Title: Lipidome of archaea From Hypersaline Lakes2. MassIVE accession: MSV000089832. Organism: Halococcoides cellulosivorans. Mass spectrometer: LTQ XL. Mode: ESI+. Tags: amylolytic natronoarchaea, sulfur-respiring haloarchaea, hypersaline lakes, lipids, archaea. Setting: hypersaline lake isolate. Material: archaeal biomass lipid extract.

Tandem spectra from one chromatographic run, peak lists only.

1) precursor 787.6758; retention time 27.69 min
m/z,相対強度
177.172,318
221.201,322
265.259,382
285.314,550
309.243,496
329.274,721
353.207,334
397.249,300
441.203,241
485.378,274
591.339,999
592.452,258
699.577,450
743.527,543

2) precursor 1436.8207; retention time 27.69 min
m/z,相対強度
563.487,222
575.683,90
589.629,99
591.544,179
603.699,138
898.960,90
1158.253,999
1159.385,340
1258.247,227
1330.194,104
1366.519,100
1417.784,190
1420.236,100
1427.353,261

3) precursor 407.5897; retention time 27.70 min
m/z,相対強度
361.444,999
391.432,59

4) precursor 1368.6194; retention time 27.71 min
m/z,相対強度
531.422,42
803.912,53
1008.070,52
1009.402,40
1090.074,999
1091.302,381
1190.073,169
1252.091,61
1253.193,52
1349.579,107
1351.831,47
1366.084,77
1367.030,66

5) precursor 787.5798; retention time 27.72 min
m/z,相対強度
177.212,345
221.196,386
265.211,525
309.299,489
329.224,877
353.267,410
397.201,356
441.399,346
485.375,216
591.480,999
592.422,211
699.542,501
743.596,624
744.656,191

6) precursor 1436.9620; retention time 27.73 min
m/z,相対強度
563.688,178
575.675,179
591.718,131
603.557,273
1102.153,117
1158.126,999
1159.114,630
1258.073,410
1320.270,205
1366.201,146
1396.079,120
1412.183,129
1417.502,184
1420.398,193

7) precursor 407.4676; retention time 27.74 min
m/z,相対強度
360.439,999

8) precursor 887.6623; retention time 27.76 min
m/z,相対強度
221.148,304
265.296,445
309.295,521
341.283,665
353.370,543
385.277,999
397.256,529
441.333,459
485.397,326
529.388,284
623.677,295
635.555,804
799.727,492
843.593,731

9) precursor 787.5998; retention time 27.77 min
m/z,相対強度
177.207,609
221.167,324
265.169,486
285.348,652
309.344,533
329.282,898
353.302,436
397.363,409
441.426,342
523.533,254
591.349,999
699.581,532
700.606,241
743.599,693

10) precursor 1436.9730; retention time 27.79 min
m/z,相対強度
563.701,295
589.607,104
591.707,180
603.715,380
733.736,86
1158.189,999
1159.225,538
1258.162,344
1320.178,188
1321.270,106
1417.013,111
1417.870,277
1420.208,168
1433.818,90

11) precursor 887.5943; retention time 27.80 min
m/z,相対強度
221.137,355
265.197,579
309.198,606
341.287,858
353.244,290
385.214,999
386.368,318
397.318,483
441.235,310
485.399,365
635.529,931
799.652,874
843.668,877
844.663,353

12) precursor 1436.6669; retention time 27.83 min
m/z,相対強度
563.580,516
564.676,190
575.516,113
591.486,169
603.666,408
604.622,122
1158.149,999
1159.255,438
1320.317,129
1399.412,122
1417.118,100
1417.750,472
1418.873,182
1434.075,126

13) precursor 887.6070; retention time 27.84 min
m/z,相対強度
221.081,221
265.281,390
309.302,663
341.325,769
353.311,472
385.281,999
397.409,570
441.423,467
485.328,261
529.278,279
635.426,753
799.594,396
843.610,488
844.620,216

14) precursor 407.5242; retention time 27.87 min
m/z,相対強度
360.413,999
361.443,240

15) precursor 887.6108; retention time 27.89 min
m/z,相対強度
221.102,291
265.154,445
309.285,672
341.392,847
353.235,616
385.337,999
397.302,441
441.315,359
529.450,396
579.483,289
635.481,733
636.397,301
799.652,626
843.568,632

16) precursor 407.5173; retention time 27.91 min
m/z,相対強度
360.408,999
361.397,246

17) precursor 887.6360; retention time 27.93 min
m/z,相対強度
221.243,316
265.275,603
309.358,468
341.389,768
353.276,543
385.336,999
397.301,443
441.222,310
485.355,329
529.552,264
635.462,950
636.529,270
799.830,255
843.633,784

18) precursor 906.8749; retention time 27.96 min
m/z,相対強度
309.236,40
341.336,42
385.272,52
635.437,44
887.760,999
888.682,400
889.664,140

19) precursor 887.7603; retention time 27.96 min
m/z,相対強度
221.113,374
265.113,523
297.333,267
309.241,437
341.336,879
353.332,656
385.249,917
386.457,280
397.319,593
441.347,512
485.303,268
635.439,999
799.561,543
843.615,678

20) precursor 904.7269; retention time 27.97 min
m/z,相対強度
265.220,41
309.195,43
341.290,57
385.193,61
397.307,40
635.508,50
885.664,75
887.058,100
887.761,999
888.673,381

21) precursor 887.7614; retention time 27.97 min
m/z,相対強度
221.140,379
265.223,588
309.322,520
341.333,863
353.269,590
385.372,999
397.318,490
441.399,355
485.326,334
623.429,220
635.450,860
781.552,219
799.634,359
843.629,707

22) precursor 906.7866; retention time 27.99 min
m/z,相対強度
341.368,56
385.310,56
635.477,52
887.670,999
888.728,493
889.659,141

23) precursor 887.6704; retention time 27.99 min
m/z,相対強度
221.210,255
265.138,504
309.292,657
341.341,829
353.261,378
385.318,999
386.359,215
397.214,517
441.282,290
529.402,319
635.368,645
799.552,408
843.635,554
844.607,238

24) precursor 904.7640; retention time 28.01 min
m/z,相対強度
265.117,41
309.257,55
341.262,43
353.259,46
385.280,72
397.184,45
635.460,54
843.657,44
885.717,184
887.034,257
887.717,999
888.593,474
889.697,47

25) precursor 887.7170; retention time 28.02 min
m/z,相対強度
221.144,367
265.153,668
309.147,645
341.263,911
353.203,619
385.345,856
397.270,538
441.246,372
529.412,333
579.527,261
635.453,999
755.716,319
799.581,753
843.650,639

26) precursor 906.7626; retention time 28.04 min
m/z,相対強度
309.230,40
341.302,45
353.321,44
385.323,52
635.483,48
887.695,999
888.654,462
889.622,138

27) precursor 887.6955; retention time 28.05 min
m/z,相対強度
221.160,337
265.179,578
309.259,521
341.338,739
353.281,495
385.267,945
397.300,569
441.357,315
485.356,340
635.462,999
636.494,347
799.747,545
843.730,761
844.740,322

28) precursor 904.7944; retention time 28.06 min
m/z,相対強度
265.282,45
309.286,55
341.398,48
353.356,43
385.380,58
397.369,46
635.531,57
885.603,326
886.769,201
887.696,999
888.713,409

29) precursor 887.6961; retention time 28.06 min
m/z,相対強度
221.168,529
265.237,530
309.235,679
341.284,750
353.182,610
383.471,340
385.324,933
397.279,408
441.282,659
485.351,403
573.437,317
635.502,999
636.513,342
843.530,768

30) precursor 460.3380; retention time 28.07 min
m/z,相対強度
380.346,999
452.040,104
452.887,195

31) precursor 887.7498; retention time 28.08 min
m/z,相対強度
265.234,720
309.319,480
339.318,325
353.342,772
383.286,503
385.453,896
397.369,649
441.350,608
485.300,313
529.334,516
635.462,999
797.519,638
841.658,321
843.687,462

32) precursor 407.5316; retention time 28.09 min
m/z,相対強度
360.354,999

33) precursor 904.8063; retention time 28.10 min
m/z,相対強度
221.262,51
265.194,59
309.241,82
341.391,46
353.291,66
385.414,75
397.310,68
635.437,95
885.637,724
886.730,402
887.643,999
888.648,520
889.708,43

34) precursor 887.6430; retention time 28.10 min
m/z,相対強度
221.192,253
265.249,360
309.256,353
339.180,297
341.396,227
353.347,599
385.409,512
397.281,485
441.291,331
485.218,403
635.453,999
797.609,230
799.698,346
843.718,299

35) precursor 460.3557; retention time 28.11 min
m/z,相対強度
380.365,999
452.086,205
452.960,177

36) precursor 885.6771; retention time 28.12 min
m/z,相対強度
221.118,431
265.213,518
309.299,515
338.966,523
353.304,782
383.254,581
397.198,428
441.335,420
485.330,512
577.505,328
635.384,999
665.432,390
797.635,683
841.566,507

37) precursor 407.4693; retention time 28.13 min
m/z,相対強度
360.427,999
361.417,222

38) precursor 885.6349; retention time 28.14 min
m/z,相対強度
265.226,460
309.313,394
339.343,691
353.306,470
383.319,496
397.363,339
441.290,230
485.294,329
573.456,182
635.565,999
797.524,440
798.625,179
841.756,542
842.718,203

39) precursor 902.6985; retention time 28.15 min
m/z,相対強度
265.229,44
309.315,53
353.292,45
383.248,40
635.586,66
885.649,999
886.686,427
887.727,123

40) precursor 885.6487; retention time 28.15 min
m/z,相対強度
221.180,231
265.130,353
309.167,634
339.330,629
353.244,606
383.348,618
397.319,442
441.421,277
529.381,209
621.688,212
635.486,999
753.822,210
797.542,613
841.603,602

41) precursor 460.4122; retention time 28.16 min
m/z,相対強度
380.364,999
443.159,45
452.056,469
452.983,189

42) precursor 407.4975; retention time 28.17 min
m/z,相対強度
361.391,999
389.248,63

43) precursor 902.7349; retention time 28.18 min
m/z,相対強度
309.314,41
397.301,44
635.522,55
885.583,999
886.644,433
887.677,111

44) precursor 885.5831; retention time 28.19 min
m/z,相対強度
221.265,379
309.290,408
339.281,544
353.299,294
383.391,637
397.306,498
441.380,399
485.434,559
621.514,250
635.471,999
636.593,254
753.654,298
797.640,494
841.602,515

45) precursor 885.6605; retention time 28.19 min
m/z,相対強度
221.212,624
265.263,453
309.338,590
339.400,640
353.258,629
383.288,732
397.296,333
485.385,335
635.575,999
636.450,338
753.606,369
797.478,505
798.657,353
841.543,910

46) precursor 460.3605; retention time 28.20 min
m/z,相対強度
380.299,999
443.155,58
452.079,843
452.927,176

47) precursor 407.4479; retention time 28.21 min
m/z,相対強度
360.412,999
361.397,241

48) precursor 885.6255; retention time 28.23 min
m/z,相対強度
221.205,344
265.212,473
309.327,587
339.281,715
353.212,423
383.275,965
397.396,562
441.395,421
485.364,280
635.327,999
636.419,258
753.545,262
797.655,540
841.854,411

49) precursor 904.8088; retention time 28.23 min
m/z,相対強度
309.225,48
353.332,40
635.536,57
885.624,999
886.639,472
887.661,283
888.698,97

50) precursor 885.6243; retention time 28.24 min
m/z,相対強度
221.224,507
265.312,578
309.352,461
353.329,371
383.251,601
397.326,351
441.440,399
485.440,263
573.390,259
621.492,277
635.513,999
753.655,281
797.532,627
841.654,824

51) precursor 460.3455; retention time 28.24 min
m/z,相対強度
273.813,41
326.979,54
380.363,992
425.138,50
443.214,71
451.845,999

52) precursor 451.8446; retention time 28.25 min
m/z,相対強度
111.119,54
133.134,50
177.215,58
199.152,74
229.808,274
243.199,49
265.176,118
273.828,154
309.310,67
318.221,999
318.914,210
326.922,496
443.359,120
444.299,91

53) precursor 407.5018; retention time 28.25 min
m/z,相対強度
360.409,999
361.401,252

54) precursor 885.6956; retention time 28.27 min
m/z,相対強度
221.256,349
265.216,306
309.313,496
339.391,595
353.262,520
383.375,622
397.135,500
441.209,416
485.373,342
635.453,999
636.548,261
797.584,582
798.706,261
841.677,694

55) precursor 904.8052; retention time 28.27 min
m/z,相対強度
265.133,44
309.269,41
339.243,42
383.316,43
397.314,45
635.410,43
885.702,999
886.671,444
887.622,247
888.676,80

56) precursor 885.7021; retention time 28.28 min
m/z,相対強度
221.215,337
265.186,419
309.283,637
339.229,535
353.324,537
383.367,655
397.331,597
441.311,352
485.353,357
635.443,999
797.496,646
798.695,287
841.599,612
842.632,367

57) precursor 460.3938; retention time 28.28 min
m/z,相対強度
326.944,45
380.340,521
443.346,45
452.025,999
452.962,130

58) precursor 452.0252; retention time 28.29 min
m/z,相対強度
111.129,55
199.169,84
229.748,331
243.298,59
265.231,180
273.705,189
309.238,74
318.221,999
318.881,205
326.855,451
443.485,232

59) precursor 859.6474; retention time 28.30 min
m/z,相対強度
221.140,375
265.213,483
309.163,426
313.309,999
353.209,419
357.273,888
397.254,450
441.302,264
485.330,301
529.350,248
635.421,807
639.613,249
771.587,478
815.643,520

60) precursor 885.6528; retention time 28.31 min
m/z,相対強度
221.141,258
265.116,358
309.176,386
339.361,466
353.224,296
383.312,696
397.283,321
441.320,282
485.302,227
621.612,184
635.494,999
797.724,421
841.632,696
842.605,209

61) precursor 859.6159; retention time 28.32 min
m/z,相対強度
177.076,388
221.194,401
265.157,583
309.146,742
313.387,725
353.177,699
357.342,999
397.229,458
441.323,341
485.429,295
635.521,938
771.660,657
772.585,301
815.766,697

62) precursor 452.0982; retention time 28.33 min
m/z,相対強度
177.178,66
199.234,62
221.269,223
229.749,276
243.181,49
265.193,171
273.844,143
309.203,46
318.334,999
326.717,306
327.398,88
443.316,134
444.061,59

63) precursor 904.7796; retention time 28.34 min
m/z,相対強度
309.261,41
353.313,46
383.279,47
635.455,46
885.709,999
886.718,452
887.682,200
888.639,63

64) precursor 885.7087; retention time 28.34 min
m/z,相対強度
221.193,390
265.219,552
309.208,572
339.343,964
353.301,528
383.268,766
397.420,498
441.335,494
485.395,290
621.598,254
635.534,999
797.547,666
841.617,687
842.550,400

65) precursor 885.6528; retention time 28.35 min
m/z,相対強度
265.247,409
309.263,465
339.300,594
353.345,623
383.362,646
397.259,352
441.350,294
485.292,364
529.365,313
573.506,282
635.474,999
753.620,274
797.649,638
841.708,671

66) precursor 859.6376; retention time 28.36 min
m/z,相対強度
221.260,300
265.286,552
309.334,615
313.317,651
353.308,374
357.211,926
397.317,499
441.396,417
485.509,343
551.482,197
635.549,999
771.612,463
815.592,756
816.710,257

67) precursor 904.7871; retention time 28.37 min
m/z,相対強度
309.271,42
339.284,52
383.247,42
635.454,49
885.550,999
886.644,480
887.674,211
888.764,58

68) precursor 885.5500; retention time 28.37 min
m/z,相対強度
221.123,433
265.257,580
309.225,432
339.302,584
353.340,436
383.445,508
397.265,420
441.368,283
529.352,270
635.470,999
636.353,253
797.628,588
798.722,263
841.719,527

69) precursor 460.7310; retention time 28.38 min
m/z,相対強度
380.369,278
443.108,62
452.031,999
453.049,133

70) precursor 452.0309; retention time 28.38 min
m/z,相対強度
221.274,285
229.794,280
265.250,145
273.811,163
309.325,46
318.357,999
326.829,401
353.317,42
443.486,195

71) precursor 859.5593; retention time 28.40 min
m/z,相対強度
177.087,229
221.158,501
265.158,591
309.176,512
353.282,530
357.422,769
397.330,379
441.410,303
595.654,259
635.382,999
727.657,206
771.564,452
772.658,301
815.642,466

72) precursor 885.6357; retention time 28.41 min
m/z,相対強度
221.186,312
265.253,518
309.307,591
339.407,479
353.318,633
383.353,676
397.224,372
441.246,386
485.439,356
529.242,217
591.451,212
635.442,999
797.569,461
841.679,582

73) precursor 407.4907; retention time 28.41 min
m/z,相対強度
360.360,999
361.434,245

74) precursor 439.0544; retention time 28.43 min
m/z,相対強度
133.163,44
177.181,43
221.218,155
229.792,63
243.292,65
265.179,89
313.377,66
318.394,999
326.777,168
341.959,64
357.398,46
415.439,60
430.275,455
431.044,191

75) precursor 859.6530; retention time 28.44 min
m/z,相対強度
221.140,290
265.198,543
309.257,460
313.274,636
353.316,468
357.288,935
397.318,265
441.434,303
485.468,304
529.382,299
635.513,999
727.636,306
771.582,504
815.643,438

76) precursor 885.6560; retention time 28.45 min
m/z,相対強度
265.203,630
309.268,558
353.259,609
383.300,715
397.379,327
441.300,405
485.352,374
533.515,195
573.358,158
635.506,999
636.541,190
753.643,201
797.623,598
841.608,597

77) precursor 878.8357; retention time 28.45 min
m/z,相対強度
313.273,43
357.215,52
859.645,999
860.573,432
861.621,119

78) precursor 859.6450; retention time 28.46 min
m/z,相対強度
177.170,288
221.215,302
265.140,544
309.318,617
313.312,859
353.292,620
357.415,789
397.290,554
441.257,469
635.436,999
636.516,292
771.516,429
815.663,535
816.647,385

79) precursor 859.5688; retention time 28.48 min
m/z,相対強度
265.294,537
309.311,623
313.240,766
353.313,557
357.329,999
397.391,577
441.468,334
485.439,340
529.467,199
595.642,254
635.561,779
727.532,297
771.538,533
815.534,654

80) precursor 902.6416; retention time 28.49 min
m/z,相対強度
265.213,41
309.310,42
635.512,67
883.618,122
885.530,999
886.607,441

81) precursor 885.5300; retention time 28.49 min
m/z,相対強度
221.238,270
265.209,426
309.291,399
339.413,488
353.290,355
383.229,502
397.325,245
441.233,280
529.297,197
573.183,142
635.453,999
797.676,336
841.655,437
842.595,138

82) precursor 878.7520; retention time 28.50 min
m/z,相対強度
357.242,55
635.482,43
859.712,999
860.691,386
861.682,117

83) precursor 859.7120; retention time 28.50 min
m/z,相対強度
221.140,333
265.222,545
309.268,572
353.224,679
357.303,836
397.283,489
441.325,386
485.373,348
529.387,262
635.410,999
727.756,217
771.634,528
815.656,608
816.633,226

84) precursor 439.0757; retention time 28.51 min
m/z,相対強度
221.279,141
229.819,56
243.137,50
265.148,63
273.929,42
313.337,45
318.331,999
326.767,175
341.987,59
357.295,43
415.378,70
430.513,693

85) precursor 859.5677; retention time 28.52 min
m/z,相対強度
221.214,309
265.151,581
309.212,662
313.305,573
353.226,608
357.262,738
397.259,343
441.327,456
485.335,317
529.427,237
573.487,249
635.438,999
771.656,542
815.641,627

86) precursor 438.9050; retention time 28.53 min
m/z,相対強度
133.176,65
177.212,55
199.150,56
229.837,78
265.314,121
313.337,88
318.205,999
318.915,383
326.740,233
341.793,75
357.316,52
415.361,86
430.324,563
430.964,199

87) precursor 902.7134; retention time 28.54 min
m/z,相対強度
265.214,42
309.256,44
383.222,45
635.412,63
883.568,177
885.602,999
886.611,384

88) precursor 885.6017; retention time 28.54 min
m/z,相対強度
265.197,328
309.252,319
339.278,381
353.268,265
383.384,375
397.357,209
441.402,250
485.274,269
529.350,257
635.453,999
636.545,211
753.642,198
797.621,445
841.641,362

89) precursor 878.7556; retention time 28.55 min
m/z,相対強度
313.307,42
357.299,43
635.482,52
859.593,999
860.672,509
861.719,140

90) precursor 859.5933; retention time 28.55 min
m/z,相対強度
177.146,280
221.178,417
265.279,760
309.245,503
313.283,699
353.330,405
357.226,791
397.350,356
441.282,367
485.442,339
595.669,288
635.461,999
771.486,619
815.553,596

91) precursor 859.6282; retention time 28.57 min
m/z,相対強度
177.059,295
221.182,265
265.059,617
309.265,630
353.331,809
357.278,999
397.333,561
441.300,401
485.229,293
529.363,289
635.495,929
771.490,616
815.544,403
816.564,230
